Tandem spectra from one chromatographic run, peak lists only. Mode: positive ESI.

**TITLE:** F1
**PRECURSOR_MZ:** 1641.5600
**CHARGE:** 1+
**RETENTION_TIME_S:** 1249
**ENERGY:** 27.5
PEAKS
135.117 / 0.02
225.221 / 0.08
272.297 / 0.05
523.474 / 0.35
524.478 / 0.20
569.545 / 0.03
570.549 / 1.00
571.553 / 0.50
571.643 / 0.02

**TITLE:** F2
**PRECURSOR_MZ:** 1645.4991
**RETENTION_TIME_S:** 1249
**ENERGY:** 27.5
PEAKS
523.474 / 0.10
524.477 / 0.07
569.544 / 0.09
570.551 / 0.16
571.554 / 0.16
572.558 / 0.13
591.529 / 0.13
592.529 / 0.22
833.751 / 0.84
834.757 / 1.00

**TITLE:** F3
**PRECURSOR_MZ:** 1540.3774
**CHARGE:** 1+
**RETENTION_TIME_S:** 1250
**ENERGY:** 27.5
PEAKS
130.901 / 0.06
570.546 / 0.10
592.529 / 0.19
812.260 / 0.07
834.617 / 0.09
834.757 / 1.00
857.004 / 0.07
981.981 / 0.06
1359.312 / 0.07

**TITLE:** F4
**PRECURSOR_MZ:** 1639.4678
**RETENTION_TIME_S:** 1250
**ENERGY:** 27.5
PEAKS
199.173 / 0.14
236.914 / 0.17
242.213 / 0.15
246.599 / 0.20
400.134 / 0.18
439.311 / 0.18
791.064 / 0.23
827.711 / 1.00
834.755 / 0.86
1306.978 / 0.23

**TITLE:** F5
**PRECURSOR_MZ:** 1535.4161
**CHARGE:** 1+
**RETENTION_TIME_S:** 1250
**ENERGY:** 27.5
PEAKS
117.081 / 0.29
125.274 / 0.34
148.424 / 0.35
191.393 / 0.28
198.460 / 0.31
508.228 / 0.32
523.479 / 0.46
570.547 / 1.00
1209.358 / 0.34
1428.768 / 0.48

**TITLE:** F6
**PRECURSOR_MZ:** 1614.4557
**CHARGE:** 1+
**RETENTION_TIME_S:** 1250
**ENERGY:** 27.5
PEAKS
120.682 / 0.21
143.946 / 0.24
289.369 / 0.33
524.176 / 0.42
715.998 / 0.44
779.971 / 0.41
801.700 / 0.61
802.708 / 0.75
834.762 / 1.00
835.763 / 0.59

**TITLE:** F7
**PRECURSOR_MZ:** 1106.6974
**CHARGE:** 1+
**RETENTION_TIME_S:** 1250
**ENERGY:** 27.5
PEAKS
90.977 / 0.46
91.951 / 0.95
93.075 / 0.15
94.049 / 0.17
158.965 / 0.98
226.952 / 1.00
274.203 / 0.17
1001.350 / 0.21

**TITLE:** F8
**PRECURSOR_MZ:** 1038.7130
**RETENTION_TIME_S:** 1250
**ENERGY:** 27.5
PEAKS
90.977 / 0.93
91.952 / 0.38
113.008 / 0.13
158.964 / 1.00
194.823 / 0.15
226.953 / 0.33
400.187 / 0.15

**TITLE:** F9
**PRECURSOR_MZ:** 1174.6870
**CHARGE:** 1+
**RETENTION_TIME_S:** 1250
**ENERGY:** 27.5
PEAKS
90.977 / 0.44
91.949 / 0.88
91.955 / 0.56
158.965 / 1.00
167.892 / 0.24
226.953 / 0.53
295.223 / 0.30
1171.279 / 0.31

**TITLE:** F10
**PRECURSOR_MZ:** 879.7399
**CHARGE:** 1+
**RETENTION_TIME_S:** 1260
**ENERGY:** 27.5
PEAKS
91.951 / 0.96
98.862 / 0.20
137.937 / 0.22
284.917 / 0.24
384.273 / 0.24
406.416 / 0.26
809.489 / 0.29
879.734 / 1.00

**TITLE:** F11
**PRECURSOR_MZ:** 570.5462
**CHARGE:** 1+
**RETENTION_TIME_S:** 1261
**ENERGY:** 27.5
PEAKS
57.070 / 0.67
69.070 / 0.32
71.086 / 0.59
81.070 / 0.64
85.101 / 0.46
91.948 / 0.45
91.954 / 0.62
95.086 / 0.62
225.223 / 0.31
570.552 / 1.00

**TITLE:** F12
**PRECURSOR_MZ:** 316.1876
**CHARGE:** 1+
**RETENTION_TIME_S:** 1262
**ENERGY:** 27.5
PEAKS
107.044 / 0.04
255.252 / 0.05
257.968 / 0.04
260.127 / 0.05
316.190 / 1.00

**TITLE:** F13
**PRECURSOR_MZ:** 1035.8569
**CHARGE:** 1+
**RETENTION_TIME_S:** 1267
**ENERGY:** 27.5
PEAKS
87.081 / 0.36
91.953 / 1.00
120.116 / 0.16
132.884 / 0.20
301.943 / 0.20
309.188 / 0.34
656.396 / 0.25
835.711 / 0.50

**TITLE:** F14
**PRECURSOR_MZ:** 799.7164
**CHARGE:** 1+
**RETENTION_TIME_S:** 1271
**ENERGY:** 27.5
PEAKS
91.953 / 0.66
161.060 / 0.35
163.076 / 0.43
217.121 / 0.18
221.082 / 0.58
235.132 / 0.23
277.145 / 0.29
473.364 / 1.00
491.505 / 0.18

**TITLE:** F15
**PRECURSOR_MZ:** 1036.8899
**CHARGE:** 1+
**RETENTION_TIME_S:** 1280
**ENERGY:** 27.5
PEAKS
91.948 / 0.46
91.954 / 1.00
271.821 / 0.29
369.783 / 0.23
648.639 / 0.33
779.770 / 0.29

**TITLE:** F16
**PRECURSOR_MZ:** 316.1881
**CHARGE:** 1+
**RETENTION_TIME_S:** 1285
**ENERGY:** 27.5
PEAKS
61.398 / 0.03
65.646 / 0.03
65.764 / 0.03
66.147 / 0.03
100.849 / 0.04
142.501 / 0.04
165.424 / 0.04
316.189 / 1.00

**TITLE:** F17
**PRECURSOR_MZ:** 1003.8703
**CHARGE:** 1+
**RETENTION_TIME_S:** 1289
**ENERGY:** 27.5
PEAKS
91.951 / 0.93
222.792 / 0.16
249.090 / 0.21
295.097 / 1.00
309.149 / 0.39
351.160 / 0.63
365.211 / 0.20

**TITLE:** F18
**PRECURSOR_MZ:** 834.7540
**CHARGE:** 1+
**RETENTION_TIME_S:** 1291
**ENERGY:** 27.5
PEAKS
90.068 / 0.21
91.953 / 1.00
114.928 / 0.21
395.841 / 0.30
587.675 / 0.27
619.772 / 0.27
834.746 / 0.45

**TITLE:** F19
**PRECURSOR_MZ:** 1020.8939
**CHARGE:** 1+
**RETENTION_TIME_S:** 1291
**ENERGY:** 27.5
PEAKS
91.951 / 1.00
119.128 / 0.29
215.275 / 0.34
292.835 / 0.34
294.746 / 0.33
309.185 / 0.39
351.159 / 0.31
407.222 / 0.52
600.068 / 0.35
933.673 / 0.37

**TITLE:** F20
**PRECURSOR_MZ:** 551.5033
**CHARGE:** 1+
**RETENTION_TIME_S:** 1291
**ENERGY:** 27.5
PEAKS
57.070 / 1.00
71.086 / 0.82
81.070 / 0.73
85.102 / 0.60
91.951 / 0.96
95.086 / 0.73
97.101 / 0.36
339.066 / 0.36
455.265 / 0.41
551.495 / 0.75

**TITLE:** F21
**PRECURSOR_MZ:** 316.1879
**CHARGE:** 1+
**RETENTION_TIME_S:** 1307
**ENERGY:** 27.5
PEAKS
91.950 / 0.07
107.940 / 0.04
108.842 / 0.05
151.850 / 0.05
178.178 / 0.05
182.940 / 0.04
256.265 / 0.08
260.125 / 0.05
316.189 / 1.00

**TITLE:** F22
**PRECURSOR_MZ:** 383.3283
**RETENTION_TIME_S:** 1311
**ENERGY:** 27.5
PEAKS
58.960 / 0.02
81.070 / 0.06
91.948 / 0.06
91.954 / 0.05
262.292 / 0.03
383.332 / 1.00

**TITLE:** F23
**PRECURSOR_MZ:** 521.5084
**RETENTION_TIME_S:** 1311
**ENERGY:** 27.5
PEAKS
75.027 / 0.25
91.951 / 0.44
93.037 / 0.98
116.053 / 0.20
129.986 / 0.16
387.665 / 0.20
394.252 / 0.15
460.268 / 0.18
508.200 / 0.16
521.514 / 1.00

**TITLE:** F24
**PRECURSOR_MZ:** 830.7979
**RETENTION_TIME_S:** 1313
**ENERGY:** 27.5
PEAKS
91.950 / 1.00
110.081 / 0.21
748.619 / 0.25

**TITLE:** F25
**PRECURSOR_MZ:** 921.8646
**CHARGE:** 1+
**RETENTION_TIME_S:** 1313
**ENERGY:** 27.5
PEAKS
81.070 / 0.50
83.086 / 0.43
91.950 / 1.00
95.086 / 0.66
97.101 / 0.32
109.101 / 0.50
111.117 / 0.34
219.210 / 0.32
649.620 / 0.40
650.617 / 0.69

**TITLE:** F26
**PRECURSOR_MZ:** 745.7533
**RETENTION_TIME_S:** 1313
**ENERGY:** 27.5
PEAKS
75.027 / 0.35
80.883 / 0.20
91.952 / 0.76
93.037 / 0.91
221.178 / 0.20
263.305 / 0.20
439.241 / 0.21
464.820 / 0.21
704.612 / 0.21
745.760 / 1.00

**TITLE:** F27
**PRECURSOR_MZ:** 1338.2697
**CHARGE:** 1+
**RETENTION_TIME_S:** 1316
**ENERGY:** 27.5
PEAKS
147.117 / 0.04
161.133 / 0.04
311.286 / 0.03
312.253 / 0.02
312.290 / 0.55
369.353 / 0.11
370.355 / 0.04
679.624 / 0.04
680.635 / 1.00
681.639 / 0.04

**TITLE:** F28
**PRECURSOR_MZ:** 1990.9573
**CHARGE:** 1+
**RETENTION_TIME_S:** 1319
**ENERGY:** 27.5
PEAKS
147.117 / 0.11
149.133 / 0.04
161.133 / 0.11
175.149 / 0.06
215.180 / 0.04
233.227 / 0.04
243.211 / 0.06
287.274 / 0.04
369.353 / 1.00
370.356 / 0.18

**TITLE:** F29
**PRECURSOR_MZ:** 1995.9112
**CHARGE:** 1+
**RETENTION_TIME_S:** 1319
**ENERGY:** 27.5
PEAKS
311.283 / 0.02
312.290 / 0.37
313.293 / 0.04
369.353 / 0.06
370.355 / 0.02
679.630 / 0.05
680.636 / 1.00
681.639 / 0.28

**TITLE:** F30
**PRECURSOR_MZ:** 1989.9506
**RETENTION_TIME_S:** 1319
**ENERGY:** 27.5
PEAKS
147.117 / 0.09
161.133 / 0.11
175.148 / 0.05
215.181 / 0.04
233.227 / 0.04
243.211 / 0.05
259.243 / 0.04
287.275 / 0.04
369.353 / 1.00
370.355 / 0.04

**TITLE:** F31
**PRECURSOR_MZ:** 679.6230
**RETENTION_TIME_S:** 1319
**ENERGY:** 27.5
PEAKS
91.949 / 1.00
188.900 / 0.18
210.189 / 0.20
311.283 / 0.40
369.351 / 0.29

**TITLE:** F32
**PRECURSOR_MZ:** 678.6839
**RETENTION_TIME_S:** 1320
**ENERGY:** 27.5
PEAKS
84.026 / 0.32
91.948 / 0.82
91.954 / 1.00
92.005 / 0.33
162.137 / 0.41
182.811 / 0.35
203.153 / 0.36
370.356 / 0.52
371.359 / 0.76
616.157 / 0.40

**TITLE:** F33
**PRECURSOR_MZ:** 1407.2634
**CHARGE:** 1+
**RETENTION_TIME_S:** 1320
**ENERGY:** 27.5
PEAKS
106.847 / 0.79
114.980 / 0.92
170.876 / 0.72
212.974 / 0.73
242.829 / 0.83
268.951 / 0.89
751.721 / 0.93
757.435 / 0.81
1109.769 / 1.00

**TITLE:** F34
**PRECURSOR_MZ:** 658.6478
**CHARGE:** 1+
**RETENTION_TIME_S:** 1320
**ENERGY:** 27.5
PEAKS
71.086 / 0.40
81.070 / 1.00
91.948 / 0.57
91.953 / 0.92
95.086 / 0.59
117.124 / 0.50
203.010 / 0.53
316.328 / 0.46
370.371 / 0.94
404.774 / 0.44

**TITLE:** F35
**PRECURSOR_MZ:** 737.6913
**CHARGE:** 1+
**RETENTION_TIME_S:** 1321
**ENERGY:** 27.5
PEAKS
58.948 / 0.25
64.907 / 0.22
74.967 / 0.23
91.951 / 1.00
120.133 / 0.26

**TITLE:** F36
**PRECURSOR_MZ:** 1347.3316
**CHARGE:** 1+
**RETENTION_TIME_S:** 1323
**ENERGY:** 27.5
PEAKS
147.118 / 0.62
173.142 / 0.49
182.795 / 0.50
309.119 / 0.52
369.352 / 1.00
383.366 / 0.78
428.240 / 0.55
610.881 / 0.62

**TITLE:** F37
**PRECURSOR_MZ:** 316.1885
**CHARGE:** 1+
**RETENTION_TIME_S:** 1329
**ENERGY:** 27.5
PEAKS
91.949 / 0.08
91.955 / 0.06
197.943 / 0.04
203.786 / 0.03
239.003 / 0.04
256.264 / 0.06
260.127 / 0.03
263.874 / 0.03
316.189 / 1.00

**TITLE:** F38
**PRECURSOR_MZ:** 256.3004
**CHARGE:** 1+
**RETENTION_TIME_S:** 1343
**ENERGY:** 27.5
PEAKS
60.081 / 0.01
256.301 / 1.00

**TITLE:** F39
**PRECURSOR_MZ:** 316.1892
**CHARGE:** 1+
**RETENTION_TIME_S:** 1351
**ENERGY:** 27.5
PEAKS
61.930 / 0.02
91.953 / 0.04
111.014 / 0.03
123.080 / 0.03
251.226 / 0.02
256.264 / 0.03
260.127 / 0.04
316.189 / 1.00

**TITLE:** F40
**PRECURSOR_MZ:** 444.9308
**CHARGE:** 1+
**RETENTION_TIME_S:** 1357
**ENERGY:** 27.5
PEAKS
91.950 / 1.00
134.180 / 0.50
158.101 / 0.45
233.751 / 0.47
412.096 / 0.53
415.891 / 0.54
423.498 / 0.45

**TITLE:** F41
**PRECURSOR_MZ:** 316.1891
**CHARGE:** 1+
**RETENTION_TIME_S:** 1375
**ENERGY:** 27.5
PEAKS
91.954 / 0.03
122.071 / 0.03
170.942 / 0.03
244.030 / 0.02
256.265 / 0.04
316.189 / 1.00

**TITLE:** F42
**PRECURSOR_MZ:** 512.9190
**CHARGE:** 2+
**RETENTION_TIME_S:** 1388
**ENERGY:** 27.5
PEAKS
88.536 / 0.39
91.950 / 1.00
169.486 / 0.38
186.426 / 0.38
265.086 / 0.37
289.524 / 0.39
353.223 / 0.45
451.471 / 0.42
547.328 / 0.41
938.917 / 0.41

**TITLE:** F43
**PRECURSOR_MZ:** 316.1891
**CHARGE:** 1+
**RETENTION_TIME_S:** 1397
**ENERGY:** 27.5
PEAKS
91.952 / 0.03
121.046 / 0.02
167.135 / 0.02
256.264 / 0.03
260.127 / 0.04
316.189 / 1.00

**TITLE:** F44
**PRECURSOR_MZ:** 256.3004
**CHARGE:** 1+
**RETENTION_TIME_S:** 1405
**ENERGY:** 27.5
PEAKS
60.081 / 0.01
256.301 / 1.00

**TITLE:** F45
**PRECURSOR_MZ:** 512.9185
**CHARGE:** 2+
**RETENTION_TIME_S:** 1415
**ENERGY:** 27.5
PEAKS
78.425 / 0.40
78.999 / 0.43
91.953 / 1.00
131.787 / 0.44
135.371 / 0.45
156.156 / 0.52
240.968 / 0.49
464.857 / 0.47
516.775 / 0.56
554.546 / 0.54

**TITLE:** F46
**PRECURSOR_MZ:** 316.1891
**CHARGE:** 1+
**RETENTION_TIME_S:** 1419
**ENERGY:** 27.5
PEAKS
66.046 / 0.03
91.952 / 0.05
260.127 / 0.04
316.189 / 1.00

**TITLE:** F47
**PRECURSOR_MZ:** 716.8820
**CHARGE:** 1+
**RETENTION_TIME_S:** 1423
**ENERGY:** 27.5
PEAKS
52.977 / 0.35
86.019 / 0.45
91.953 / 0.91
128.976 / 0.46
158.964 / 0.51
172.979 / 0.64
226.953 / 1.00
240.968 / 0.95

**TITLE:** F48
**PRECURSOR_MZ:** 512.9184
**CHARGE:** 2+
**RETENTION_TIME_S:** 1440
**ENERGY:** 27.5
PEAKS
71.528 / 0.36
91.952 / 1.00
97.647 / 0.36
220.281 / 0.47
240.967 / 0.67
331.850 / 0.46
470.099 / 0.49
516.562 / 0.43
755.190 / 0.45

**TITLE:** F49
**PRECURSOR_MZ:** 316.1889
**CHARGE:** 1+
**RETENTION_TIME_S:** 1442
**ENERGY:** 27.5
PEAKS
60.063 / 0.02
67.021 / 0.02
100.131 / 0.03
212.901 / 0.03
243.164 / 0.03
316.189 / 1.00

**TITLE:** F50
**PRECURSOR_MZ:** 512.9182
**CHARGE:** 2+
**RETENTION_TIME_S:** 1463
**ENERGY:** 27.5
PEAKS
91.948 / 0.90
91.953 / 1.00
138.159 / 0.60
268.383 / 0.57
864.396 / 0.82

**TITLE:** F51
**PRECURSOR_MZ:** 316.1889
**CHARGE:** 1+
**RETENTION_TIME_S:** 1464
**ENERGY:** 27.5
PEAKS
91.952 / 0.05
256.264 / 0.07
260.124 / 0.04
314.135 / 0.03
316.189 / 1.00

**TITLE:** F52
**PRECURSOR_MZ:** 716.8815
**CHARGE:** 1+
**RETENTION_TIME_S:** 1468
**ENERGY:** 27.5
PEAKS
64.063 / 0.24
91.951 / 1.00
129.115 / 0.24
136.844 / 0.30
149.190 / 0.28
174.930 / 0.26
226.953 / 0.74
240.968 / 0.51
646.637 / 0.28

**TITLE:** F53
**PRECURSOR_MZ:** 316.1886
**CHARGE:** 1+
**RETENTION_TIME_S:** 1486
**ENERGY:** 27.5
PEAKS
55.900 / 0.02
63.017 / 0.03
150.962 / 0.03
256.264 / 0.04
260.127 / 0.05
287.959 / 0.03
316.189 / 1.00

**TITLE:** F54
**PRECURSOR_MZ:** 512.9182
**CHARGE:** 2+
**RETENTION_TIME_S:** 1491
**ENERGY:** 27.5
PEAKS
85.829 / 0.43
89.741 / 0.43
91.950 / 1.00
154.090 / 0.50
172.911 / 0.52
344.534 / 0.58
367.522 / 0.50
685.775 / 0.65
932.287 / 0.59
1010.103 / 0.55

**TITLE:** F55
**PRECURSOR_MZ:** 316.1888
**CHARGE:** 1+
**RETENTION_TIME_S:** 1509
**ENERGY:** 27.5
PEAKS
91.951 / 0.04
145.068 / 0.02
184.171 / 0.03
256.264 / 0.05
316.189 / 1.00

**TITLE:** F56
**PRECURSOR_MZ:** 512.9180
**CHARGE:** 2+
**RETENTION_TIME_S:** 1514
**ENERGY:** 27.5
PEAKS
75.851 / 0.51
79.128 / 0.45
91.948 / 0.77
91.953 / 1.00
121.523 / 0.45
160.421 / 0.49
176.846 / 0.52
301.328 / 0.49
330.456 / 0.48
899.182 / 0.64

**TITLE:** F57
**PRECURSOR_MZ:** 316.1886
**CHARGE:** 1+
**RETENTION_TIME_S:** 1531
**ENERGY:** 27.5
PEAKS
91.953 / 0.03
256.264 / 0.04
260.126 / 0.05
316.189 / 1.00

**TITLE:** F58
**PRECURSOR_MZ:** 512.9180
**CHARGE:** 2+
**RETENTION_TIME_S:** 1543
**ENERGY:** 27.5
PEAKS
91.951 / 1.00
100.696 / 0.57
109.296 / 0.42
226.952 / 0.55
298.454 / 0.43
335.622 / 0.45
499.056 / 0.50
650.144 / 0.58

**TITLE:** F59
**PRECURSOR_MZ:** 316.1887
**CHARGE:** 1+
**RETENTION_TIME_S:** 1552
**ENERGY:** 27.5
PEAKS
91.952 / 0.05
119.878 / 0.03
260.126 / 0.03
316.189 / 1.00

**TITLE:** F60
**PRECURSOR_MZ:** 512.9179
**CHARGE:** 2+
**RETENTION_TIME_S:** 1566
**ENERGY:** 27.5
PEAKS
91.951 / 1.00
129.839 / 0.45
176.928 / 0.44
193.044 / 0.43
209.561 / 0.49
290.237 / 0.57
317.984 / 0.48
374.295 / 0.53
468.657 / 0.55
786.681 / 0.54

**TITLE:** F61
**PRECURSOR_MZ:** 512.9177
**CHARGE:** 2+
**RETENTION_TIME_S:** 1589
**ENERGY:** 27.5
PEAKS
91.951 / 1.00
99.260 / 0.40
118.692 / 0.48
138.203 / 0.45
193.651 / 0.44
201.350 / 0.41
201.716 / 0.41
224.865 / 0.44
415.948 / 0.45
607.655 / 0.52

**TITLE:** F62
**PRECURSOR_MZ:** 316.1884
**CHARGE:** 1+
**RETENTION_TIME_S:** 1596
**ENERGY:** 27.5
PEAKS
91.060 / 0.03
91.951 / 0.04
97.043 / 0.03
117.137 / 0.02
204.779 / 0.02
256.265 / 0.03
260.126 / 0.04
316.189 / 1.00

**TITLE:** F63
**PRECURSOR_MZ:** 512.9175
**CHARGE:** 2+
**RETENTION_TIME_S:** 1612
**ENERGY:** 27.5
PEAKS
83.486 / 0.43
85.656 / 0.40
91.952 / 1.00
155.060 / 0.40
157.138 / 0.39
182.058 / 0.38
241.845 / 0.42
318.758 / 0.42
931.344 / 0.45

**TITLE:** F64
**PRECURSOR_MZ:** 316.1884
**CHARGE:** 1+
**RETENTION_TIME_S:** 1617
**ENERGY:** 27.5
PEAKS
63.926 / 0.03
91.953 / 0.03
113.077 / 0.03
181.935 / 0.03
256.264 / 0.04
260.126 / 0.04
276.956 / 0.03
316.189 / 1.00

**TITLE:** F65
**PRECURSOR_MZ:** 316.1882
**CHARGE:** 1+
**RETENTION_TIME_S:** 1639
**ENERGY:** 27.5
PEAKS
74.077 / 0.04
91.948 / 0.05
91.953 / 0.08
256.264 / 0.06
280.212 / 0.03
316.189 / 1.00

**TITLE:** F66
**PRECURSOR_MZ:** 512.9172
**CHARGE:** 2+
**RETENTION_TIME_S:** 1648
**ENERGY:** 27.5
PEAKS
89.061 / 0.53
91.953 / 1.00
106.955 / 0.49
137.879 / 0.58
153.647 / 0.49
160.221 / 0.55
217.619 / 0.56
217.718 / 0.55
375.950 / 0.56
610.242 / 0.59

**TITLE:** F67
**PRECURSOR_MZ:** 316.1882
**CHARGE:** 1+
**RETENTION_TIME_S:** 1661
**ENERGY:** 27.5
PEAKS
91.950 / 0.05
200.853 / 0.03
219.230 / 0.03
256.266 / 0.07
260.127 / 0.06
316.190 / 1.00

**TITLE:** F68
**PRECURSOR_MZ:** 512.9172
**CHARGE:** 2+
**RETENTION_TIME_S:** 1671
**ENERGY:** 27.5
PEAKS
72.712 / 0.49
90.977 / 0.56
91.949 / 0.79
91.954 / 1.00
112.287 / 0.52
123.440 / 0.62
150.715 / 0.54
291.209 / 0.52
616.330 / 0.63
902.740 / 0.58

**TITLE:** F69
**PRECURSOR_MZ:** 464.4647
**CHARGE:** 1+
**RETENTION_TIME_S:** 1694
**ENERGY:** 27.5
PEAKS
73.022 / 0.07
91.950 / 0.15
323.959 / 0.09
464.465 / 1.00

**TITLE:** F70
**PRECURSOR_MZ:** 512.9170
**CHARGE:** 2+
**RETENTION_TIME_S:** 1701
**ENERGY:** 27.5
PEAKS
72.290 / 0.29
80.543 / 0.35
91.950 / 1.00
122.349 / 0.35
172.980 / 0.38
365.715 / 0.35
659.892 / 0.39
863.884 / 0.44

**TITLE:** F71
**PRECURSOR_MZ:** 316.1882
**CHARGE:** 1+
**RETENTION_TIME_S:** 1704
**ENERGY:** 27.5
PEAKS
91.949 / 0.03
203.015 / 0.04
256.264 / 0.04
291.743 / 0.03
296.038 / 0.03
316.189 / 1.00

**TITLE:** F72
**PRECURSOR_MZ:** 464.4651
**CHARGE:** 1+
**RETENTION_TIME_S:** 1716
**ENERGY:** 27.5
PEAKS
72.969 / 0.06
91.949 / 0.19
91.955 / 0.10
327.355 / 0.07
335.139 / 0.08
464.466 / 1.00

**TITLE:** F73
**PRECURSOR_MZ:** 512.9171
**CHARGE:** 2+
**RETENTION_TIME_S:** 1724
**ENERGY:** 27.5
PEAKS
91.951 / 1.00
121.114 / 0.32
141.223 / 0.32
206.861 / 0.39
212.711 / 0.37
295.806 / 0.42
298.404 / 0.39
771.672 / 0.48
883.469 / 0.54

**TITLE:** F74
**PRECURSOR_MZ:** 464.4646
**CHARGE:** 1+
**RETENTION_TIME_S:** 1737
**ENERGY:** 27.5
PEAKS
91.951 / 0.17
97.900 / 0.06
113.078 / 0.07
124.960 / 0.07
220.026 / 0.07
222.215 / 0.07
253.095 / 0.07
340.964 / 0.07
464.467 / 1.00

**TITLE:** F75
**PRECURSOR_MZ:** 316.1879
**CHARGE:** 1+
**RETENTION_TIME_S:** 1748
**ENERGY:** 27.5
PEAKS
71.950 / 0.03
91.950 / 0.08
91.955 / 0.03
102.949 / 0.03
256.263 / 0.05
259.118 / 0.03
260.127 / 0.05
316.189 / 1.00

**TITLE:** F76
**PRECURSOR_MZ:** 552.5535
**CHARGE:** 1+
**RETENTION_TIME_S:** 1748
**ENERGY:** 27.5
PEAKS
67.076 / 0.03
74.001 / 0.02
91.949 / 0.06
91.955 / 0.03
149.966 / 0.03
467.894 / 0.03
492.429 / 0.05
492.498 / 1.00
536.896 / 0.03

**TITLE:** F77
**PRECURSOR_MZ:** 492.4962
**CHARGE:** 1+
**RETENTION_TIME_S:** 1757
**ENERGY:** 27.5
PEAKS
87.158 / 0.08
91.951 / 0.25
133.256 / 0.09
188.318 / 0.09
222.428 / 0.11
401.608 / 0.10
492.499 / 1.00

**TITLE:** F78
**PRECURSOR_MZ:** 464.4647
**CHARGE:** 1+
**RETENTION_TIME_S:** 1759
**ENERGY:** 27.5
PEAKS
91.062 / 0.07
91.950 / 0.14
91.955 / 0.09
158.981 / 0.08
422.053 / 0.09
464.466 / 1.00

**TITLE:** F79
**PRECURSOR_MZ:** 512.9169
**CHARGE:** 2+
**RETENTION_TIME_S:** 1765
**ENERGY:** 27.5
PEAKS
89.085 / 0.45
91.948 / 0.87
91.953 / 1.00
118.398 / 0.45
153.942 / 0.48
159.662 / 0.48
173.194 / 0.51
183.043 / 0.52
606.499 / 0.62

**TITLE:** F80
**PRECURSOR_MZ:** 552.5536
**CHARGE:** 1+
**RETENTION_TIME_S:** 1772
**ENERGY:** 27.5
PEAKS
91.950 / 0.06
91.955 / 0.03
193.146 / 0.03
406.860 / 0.03
424.724 / 0.03
454.031 / 0.03
492.497 / 1.00
518.796 / 0.03

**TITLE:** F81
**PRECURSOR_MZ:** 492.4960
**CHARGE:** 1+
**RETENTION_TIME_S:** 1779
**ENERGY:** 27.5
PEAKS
91.949 / 0.11
91.954 / 0.14
251.103 / 0.09
385.236 / 0.09
402.333 / 0.08
492.498 / 1.00

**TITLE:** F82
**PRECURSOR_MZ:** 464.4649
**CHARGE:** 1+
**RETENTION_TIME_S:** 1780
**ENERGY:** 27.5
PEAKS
53.942 / 0.04
91.949 / 0.06
91.954 / 0.07
136.882 / 0.05
149.058 / 0.06
240.058 / 0.05
464.466 / 1.00

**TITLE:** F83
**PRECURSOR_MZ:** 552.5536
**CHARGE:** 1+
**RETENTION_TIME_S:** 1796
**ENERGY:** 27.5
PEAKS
80.035 / 0.02
91.950 / 0.06
220.205 / 0.03
392.304 / 0.03
410.299 / 0.03
428.331 / 0.03
481.390 / 0.03
492.498 / 1.00

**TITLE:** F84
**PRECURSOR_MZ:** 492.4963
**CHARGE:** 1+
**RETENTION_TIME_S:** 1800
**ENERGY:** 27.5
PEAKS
50.572 / 0.06
63.570 / 0.07
67.173 / 0.07
67.691 / 0.06
80.491 / 0.06
85.549 / 0.07
91.952 / 0.18
130.128 / 0.07
492.497 / 1.00

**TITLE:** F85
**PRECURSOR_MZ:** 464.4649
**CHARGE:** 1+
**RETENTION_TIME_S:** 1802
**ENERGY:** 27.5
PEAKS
76.083 / 0.05
91.950 / 0.10
150.095 / 0.05
464.466 / 1.00

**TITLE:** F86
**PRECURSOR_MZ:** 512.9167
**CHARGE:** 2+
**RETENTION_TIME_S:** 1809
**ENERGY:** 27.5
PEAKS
77.088 / 0.33
83.831 / 0.29
85.936 / 0.28
91.952 / 1.00
109.906 / 0.36
161.071 / 0.34
167.774 / 0.30
240.968 / 0.44
244.475 / 0.31
273.060 / 0.34

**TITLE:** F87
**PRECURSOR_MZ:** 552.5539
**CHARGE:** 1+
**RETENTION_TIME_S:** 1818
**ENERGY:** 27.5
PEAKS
70.035 / 0.02
91.949 / 0.05
91.954 / 0.04
492.498 / 1.00

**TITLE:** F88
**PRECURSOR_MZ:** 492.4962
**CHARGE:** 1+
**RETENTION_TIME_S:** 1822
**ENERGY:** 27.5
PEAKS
91.953 / 0.12
134.068 / 0.07
204.032 / 0.07
492.499 / 1.00

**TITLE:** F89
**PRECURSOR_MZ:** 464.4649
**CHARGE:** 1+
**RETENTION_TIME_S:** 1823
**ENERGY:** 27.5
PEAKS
91.950 / 0.10
95.958 / 0.06
140.153 / 0.05
163.151 / 0.06
201.209 / 0.06
212.947 / 0.06
222.227 / 0.07
303.791 / 0.07
464.466 / 1.00

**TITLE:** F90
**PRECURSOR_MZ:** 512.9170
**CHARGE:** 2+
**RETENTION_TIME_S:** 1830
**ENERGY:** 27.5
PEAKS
87.123 / 0.51
91.950 / 1.00
110.090 / 0.49
118.731 / 0.50
172.980 / 0.58
182.295 / 0.55
313.355 / 0.58
340.836 / 0.50
493.457 / 0.53
768.393 / 0.60

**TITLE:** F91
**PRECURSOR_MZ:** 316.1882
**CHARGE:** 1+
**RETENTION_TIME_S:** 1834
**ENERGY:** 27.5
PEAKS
88.919 / 0.02
91.953 / 0.06
256.264 / 0.07
260.126 / 0.05
287.796 / 0.03
316.189 / 1.00

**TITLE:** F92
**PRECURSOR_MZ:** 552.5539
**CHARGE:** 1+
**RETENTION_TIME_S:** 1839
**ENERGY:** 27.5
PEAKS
85.956 / 0.02
91.951 / 0.07
150.122 / 0.02
492.498 / 1.00
552.546 / 0.04

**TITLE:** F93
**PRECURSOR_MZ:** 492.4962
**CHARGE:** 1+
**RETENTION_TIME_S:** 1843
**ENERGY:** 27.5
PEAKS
91.951 / 0.20
129.926 / 0.09
148.930 / 0.08
149.877 / 0.08
150.097 / 0.08
408.413 / 0.09
492.497 / 1.00

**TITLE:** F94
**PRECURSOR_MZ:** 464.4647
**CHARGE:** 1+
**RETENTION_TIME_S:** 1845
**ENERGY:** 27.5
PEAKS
91.949 / 0.10
91.954 / 0.10
218.813 / 0.06
381.457 / 0.07
464.466 / 1.00

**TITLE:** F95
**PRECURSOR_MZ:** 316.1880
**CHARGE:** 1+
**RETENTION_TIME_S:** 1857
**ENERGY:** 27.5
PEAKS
91.950 / 0.06
118.152 / 0.03
256.266 / 0.04
316.189 / 1.00

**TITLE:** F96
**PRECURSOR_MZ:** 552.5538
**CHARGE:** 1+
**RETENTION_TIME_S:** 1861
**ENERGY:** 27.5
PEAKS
65.903 / 0.02
87.111 / 0.02
91.951 / 0.07
201.953 / 0.03
204.922 / 0.02
282.706 / 0.03
492.497 / 1.00

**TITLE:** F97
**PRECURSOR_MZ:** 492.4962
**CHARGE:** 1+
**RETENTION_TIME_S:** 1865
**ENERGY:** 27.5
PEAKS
82.100 / 0.05
91.948 / 0.08
91.953 / 0.14
130.947 / 0.06
136.981 / 0.06
226.019 / 0.07
244.813 / 0.06
470.141 / 0.07
492.497 / 1.00

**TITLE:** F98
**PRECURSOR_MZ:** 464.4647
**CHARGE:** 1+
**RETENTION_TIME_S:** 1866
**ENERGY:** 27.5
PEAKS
50.010 / 0.04
91.950 / 0.13
102.940 / 0.05
168.184 / 0.06
198.844 / 0.06
211.038 / 0.05
331.070 / 0.06
350.867 / 0.05
371.801 / 0.06
464.466 / 1.00

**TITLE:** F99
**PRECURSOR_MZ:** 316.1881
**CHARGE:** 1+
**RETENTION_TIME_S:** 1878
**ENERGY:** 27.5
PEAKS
78.896 / 0.03
91.951 / 0.06
119.112 / 0.03
124.077 / 0.03
241.273 / 0.03
256.263 / 0.07
260.127 / 0.04
316.190 / 1.00

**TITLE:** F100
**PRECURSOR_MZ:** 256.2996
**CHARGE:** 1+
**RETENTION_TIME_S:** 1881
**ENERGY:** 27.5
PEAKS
60.081 / 0.01
256.301 / 1.00

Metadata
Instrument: Thermo Q Exactive Orbitrap
Study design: Mice on different diets (control, high-fat diet, linoleic acid-enriched diet) were treated with dimethyl fumarate or vehicle in an EAE model of multiple sclerosis. Plasma lipidomics tests how diet changes the response to dimethyl fumarate.
Sample: run type: blank
Study: Diet modulates the protective effects of dimethyl fumarate mediated by the immunometabolic neutrophil receptor HCA2 - Lipidomics
